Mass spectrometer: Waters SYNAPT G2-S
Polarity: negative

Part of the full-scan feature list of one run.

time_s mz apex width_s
571 506.3217 1.7e5 13
571 566.3425 1.5e5 13
571 544.9474 3.9e4 42
571 864.5784 3.4e4 57
571 862.5779 2.7e4 57
571 555.2715 2.7e4 36
571 447.0192 2.6e4 25
571 832.6036 1.9e4 15
571 843.5328 1.8e4 27
571 707.0273 1.6e4 18
573 437.2831 1.6e5 6
573 379.0725 4.8e4 23
573 885.5296 3.4e4 73
573 354.2131 2.8e4 96
573 884.5048 2.4e4 49
573 819.4993 1.7e4 21
575 492.9875 1.7e5 6
575 746.5112 3.5e4 44
575 379.2175 3.4e4 25
575 509.2815 2.9e4 69
575 788.5678 2.7e4 63
575 373.1317 2.3e4 19
575 728.5514 1.8e4 34
577 812.5717 1.8e5 76
577 778.5621 1.4e5 73
577 367.2166 1.3e5 52
577 752.5525 1.2e5 69
577 363.2184 8.5e4 88
577 774.5343 6.9e4 76
577 730.5691 3.1e4 58
577 791.5876 2.9e4 57
577 529.0594 2.7e4 19
577 910.5156 2.6e4 46
577 750.5378 1.8e4 65
577 253.0149 1.6e4 21
577 408.1860 1.6e4 59
577 308.1998 1.6e4 12
577 195.0504 1.5e4 31
579 838.5855 1.8e5 73
579 446.9606 3.3e4 30
579 332.9592 1.7e4 44
581 490.3275 2.9e5 6
581 550.3483 2.1e5 6
581 465.3015 1.1e5 97
581 295.2257 1.0e5 15
581 383.1995 2.3e4 61
583 264.1589 4.3e4 13
583 335.2213 3.5e4 67
583 390.9944 2.5e4 19
585 790.5852 5.1e4 74
585 349.2033 4.8e4 55
585 502.9791 2.0e4 14
585 532.9622 2.0e4 17
585 489.1183 1.6e4 19
585 726.5370 1.5e4 34
585 342.1297 1.3e4 9
587 299.2569 2.6e5 19
587 447.1288 9.6e4 42
587 840.5962 5.5e4 74
587 298.2426 3.9e4 23
587 453.2825 3.6e4 9
587 397.1663 1.9e4 19
587 606.9696 1.9e4 30
587 627.0230 1.8e4 15
587 911.5204 1.4e4 23
590 176.8588 2.3e4 80
590 448.1377 1.9e4 30
590 560.9605 1.5e4 11
592 510.3530 3.7e5 6
592 570.3736 2.7e5 6
592 493.0832 3.1e4 32
592 277.0913 2.1e4 59
592 564.9785 2.0e4 39
592 459.0827 1.9e4 15
592 189.8499 1.5e4 59
592 421.0321 1.5e4 19
592 451.0209 1.3e4 36
592 186.9299 1.3e4 120
594 480.3071 1.4e5 13
594 469.2800 4.7e4 59
594 344.8532 2.3e4 23
594 335.1747 1.4e4 17
594 558.9740 1.4e4 17
596 174.8624 5.3e4 86
596 568.9806 2.8e4 12
596 197.0257 2.7e4 128
596 504.9881 2.1e4 17
596 509.0623 2.0e4 26
596 354.8274 1.2e4 19
596 550.9641 1.1e4 33
598 184.9837 4.4e4 59
598 451.0787 3.1e4 28
598 493.0911 2.6e4 18
598 593.0809 2.5e4 21
598 507.2720 2.4e4 31
598 301.9938 1.9e4 61
598 461.0938 1.8e4 29
598 592.9798 1.8e4 29
598 460.9860 1.6e4 12
598 662.0273 1.6e4 14
598 223.0988 1.5e4 100
598 331.1845 1.4e4 19
600 621.0104 2.2e5 8
600 401.0795 1.1e5 29
600 471.0755 7.0e4 27
600 441.0744 6.3e4 29
600 257.2103 5.9e4 10
600 442.0801 4.6e4 30
600 457.0470 3.9e4 19
600 421.1064 3.2e4 27
600 459.0884 2.3e4 31
600 279.1026 1.5e4 27
600 470.2843 1.3e4 28
602 369.1429 2.9e5 27
602 480.3072 1.1e5 8
602 385.1158 1.1e5 27
602 437.1281 2.7e4 25
602 603.3169 1.6e4 15
602 574.9645 1.6e4 33
602 305.1574 1.3e4 19
604 301.2047 1.3e5 27
604 640.2871 1.2e5 12
604 271.2259 9.5e4 8
604 283.2618 7.4e4 8
604 503.0030 4.3e4 23
604 507.2648 2.7e4 33
604 487.1239 2.4e4 24
604 500.9869 2.0e4 21
604 390.9929 1.9e4 21
604 551.0109 1.6e4 29
606 187.9406 2.8e4 179
606 570.9924 2.7e4 30
606 429.2813 1.9e4 8
606 368.7838 1.2e4 21
608 407.1827 6.0e4 82
608 423.1634 3.5e4 78
608 349.1024 2.9e4 44
608 413.0722 2.3e4 9
608 366.7848 1.4e4 42
608 414.9152 1.2e4 44
608 338.8550 1.1e4 13
611 231.9304 3.9e4 179
611 342.8522 3.5e4 57
611 192.9269 3.3e4 114
611 292.9807 1.8e4 54
611 481.0710 1.8e4 25
611 260.9133 1.4e4 65
611 510.9716 1.2e4 13
611 362.8676 1.0e4 15
613 323.1680 2.0e5 82
613 464.3121 1.8e5 6
613 328.8081 3.3e4 95
613 328.9014 2.1e4 82
613 834.5591 1.7e4 26
613 302.8177 1.6e4 44
613 588.9729 1.2e4 19
613 330.8957 1.1e4 25
615 312.8350 6.6e4 72
615 342.1969 3.8e4 124
615 554.9955 2.0e4 17
615 369.2194 1.9e4 28
615 370.7948 1.8e4 30
615 522.9913 1.7e4 17
615 487.1319 1.6e4 12
615 290.8577 8.7e3 48
617 144.9228 1.6e5 89
617 562.9846 1.6e4 14
617 142.9278 1.5e4 97
617 354.8300 1.4e4 37
617 184.8621 1.2e4 65
617 472.9820 1.2e4 30
617 220.8482 1.1e4 42
619 271.2263 3.6e5 8
619 324.1708 4.4e4 82
619 321.1565 2.8e4 19
619 359.1421 2.3e4 57
619 365.0695 2.1e4 23
619 411.2382 1.9e4 71
619 534.9894 1.8e4 21
619 221.0842 1.0e4 63
619 195.9049 1.0e4 35
621 279.1623 2.3e5 198
621 199.8497 8.8e4 94
621 311.2160 6.2e4 25
621 194.9061 5.7e4 126
621 222.8401 5.5e4 59
621 257.8516 3.2e4 91
621 467.0509 2.2e4 23
621 202.8588 2.1e4 66
621 441.0684 2.0e4 17
621 398.9454 1.9e4 23
621 299.7761 1.9e4 19
621 359.1459 1.8e4 36
621 313.8351 1.8e4 63
621 675.0082 1.8e4 26
621 601.0044 1.8e4 17
621 344.8619 1.7e4 17
621 276.7845 1.7e4 48
621 808.5413 1.1e4 23
621 294.8251 1.1e4 19
621 275.0206 1.1e4 21
621 590.9666 1.1e4 10
621 195.0505 1.1e4 35
623 216.8523 3.0e5 29
623 200.8568 2.1e5 72
623 411.0890 5.3e4 63
623 201.8566 5.1e4 72
623 118.9274 4.8e4 101
623 218.8546 3.9e4 73
623 439.1217 3.9e4 78
623 274.7886 3.6e4 65
623 272.8168 3.6e4 69
623 300.8107 2.8e4 38
623 198.8630 2.3e4 67
623 316.7783 2.1e4 57
623 286.8498 1.8e4 70
623 393.0515 1.4e4 14
623 254.9873 1.3e4 27
623 834.5476 1.1e4 19
623 454.7528 9.7e3 23
623 111.0083 9.0e3 50
623 197.8560 8.7e3 15
623 274.8813 8.7e3 36
625 117.9275 1.5e5 99
625 217.8524 6.6e4 29
625 256.8443 5.3e4 73
625 284.8393 3.6e4 57
625 214.8589 3.4e4 35
625 318.7799 2.5e4 65
625 381.0424 1.8e4 46
625 386.7670 1.6e4 63
625 339.3524 1.5e4 34
625 568.9617 1.5e4 31
625 213.8649 1.4e4 65
625 323.0100 1.4e4 23
625 339.0697 1.4e4 13
625 253.0157 1.3e4 21
625 376.9830 1.3e4 52
625 223.8404 1.2e4 44
625 261.0444 1.2e4 36
625 338.7596 1.2e4 17
625 524.9695 1.1e4 10
625 301.9964 1.1e4 19
625 315.1702 1.1e4 59
625 556.9814 1.0e4 15
625 274.9769 9.6e3 23
625 320.7764 9.1e3 31
627 353.1417 1.4e5 11
627 238.8227 4.6e4 55
627 382.1448 4.4e4 11
627 275.1672 3.7e4 197
627 518.9693 3.4e4 92
627 496.9668 3.4e4 88
627 370.7964 1.5e4 21
627 338.1979 1.3e4 40
627 374.9853 1.2e4 19
627 243.0295 9.8e3 27
627 275.7874 8.2e3 21
629 253.2157 7.4e4 11
629 114.9341 5.4e4 103
629 329.2460 4.8e4 13
629 474.9771 1.4e4 19
629 394.0327 1.4e4 78
629 186.1125 8.5e3 44
632 379.1552 3.3e5 11
632 479.0734 6.7e4 37
632 427.1632 4.6e4 17
632 507.0432 3.3e4 17
632 325.0341 2.3e4 112
632 465.0605 2.1e4 23
632 261.0007 2.0e4 82
632 346.9772 1.7e4 21
632 306.8224 1.5e4 63
632 312.0019 1.2e4 21
632 318.9799 1.0e4 26
632 160.9900 7.5e3 66
634 659.0063 2.8e4 10
634 292.9847 1.9e4 48
634 638.9989 1.8e4 23
634 330.9767 1.5e4 27
634 312.0065 1.3e4 201
634 304.9795 1.0e4 28
634 487.0733 1.0e4 10
634 542.9752 9.5e3 16
634 192.9874 9.3e3 15
634 339.9787 8.8e3 32
634 291.0793 8.0e3 12
636 429.1911 3.1e5 6
636 115.9203 2.5e5 241
636 100.9326 1.7e5 191
636 412.1899 7.8e4 11
636 172.9916 6.6e4 118
636 431.1902 6.1e4 90
636 355.1539 5.1e4 10
636 383.1888 3.8e4 11
636 101.9327 2.8e4 178
636 337.0262 2.1e4 88
636 495.0599 2.0e4 23
636 296.9673 1.8e4 28
636 427.0304 1.8e4 32
636 158.9749 1.7e4 71
636 198.9331 1.6e4 90
636 485.2173 1.5e4 42
636 272.0207 1.4e4 14
636 216.9842 1.4e4 44
636 213.9993 1.2e4 63
636 172.9524 1.2e4 84
636 351.0472 1.2e4 11
636 449.0234 1.1e4 25
636 330.8999 1.1e4 13
636 291.9932 1.1e4 27
636 113.9259 9.2e3 149
636 149.0601 6.8e3 25
638 390.9939 2.0e4 86
638 251.0503 1.2e4 25
638 385.0072 1.2e4 23
638 380.9732 9.6e3 25
638 213.0567 8.3e3 26
640 396.8861 1.4e4 49
640 661.0114 1.1e4 17
640 398.9405 1.1e4 21
640 178.0498 8.2e3 82
640 233.1531 8.0e3 99
642 390.0544 1.2e4 48
642 322.7933 8.7e3 38
642 228.8524 7.6e3 36
642 275.0256 7.5e3 15
644 246.9831 1.9e4 95
644 300.8128 1.8e4 33
644 367.1525 1.5e4 21
644 218.9888 9.2e3 21
644 250.1430 9.1e3 68
644 220.1759 6.7e3 13
644 466.3039 5.9e3 29
646 507.0964 2.7e4 23
646 579.0590 1.5e4 25
646 248.0148 1.4e4 218
646 239.0664 1.2e4 25
646 442.9891 8.9e3 27
648 447.0216 1.4e4 15
648 500.9778 1.2e4 13
648 430.9735 8.7e3 23
648 374.8139 6.9e3 25
648 157.9297 6.4e3 67
650 713.0004 1.0e4 11
650 243.9689 9.5e3 30
650 198.0178 7.2e3 19
650 129.0178 5.4e3 86
653 593.0682 1.3e4 52
653 166.9929 1.1e4 124
653 368.9746 7.9e3 25
653 243.0302 7.2e3 17
653 446.9628 6.8e3 17
653 310.0970 5.3e3 26
653 252.9752 5.1e3 15
655 255.2318 7.8e4 8
655 403.1618 4.2e4 8
655 288.9909 3.8e4 231
655 379.0724 1.5e4 11
655 202.9863 1.4e4 24
655 181.0011 1.4e4 25
655 168.0289 8.3e3 114
655 361.1408 8.0e3 40
655 174.9894 5.7e3 26
657 384.1633 5.7e4 13
657 320.9957 1.7e4 115
657 293.0852 8.1e3 17
657 339.0623 7.4e3 17
657 220.1783 5.5e3 79
657 147.0292 5.2e3 74
659 381.1719 1.8e5 8
659 281.2478 4.9e4 8
659 762.9869 1.3e4 12
659 196.9832 1.3e4 99
659 261.0074 1.3e4 19
659 365.0630 1.2e4 25
659 342.9760 9.9e3 17
659 239.0694 8.0e3 12
659 279.1034 7.3e3 17
659 236.9604 7.2e3 25
659 238.9975 6.3e3 30
659 173.0819 5.5e3 40
659 385.1075 4.7e3 12
661 294.9593 6.6e3 17
661 288.0031 6.3e3 29
661 231.9782 5.7e3 21
661 349.1979 4.6e3 27
663 307.1924 1.2e5 181
663 321.1658 1.4e4 36
663 224.0018 1.0e4 44
663 238.8405 9.1e3 19
663 396.8857 8.3e3 42
663 245.0037 7.4e3 18
663 284.1186 6.4e3 19
663 742.9760 6.0e3 12
665 323.0131 1.0e4 49
665 340.8544 8.6e3 12
665 324.0282 7.8e3 42
667 247.0268 1.4e4 61
667 465.0511 9.7e3 19
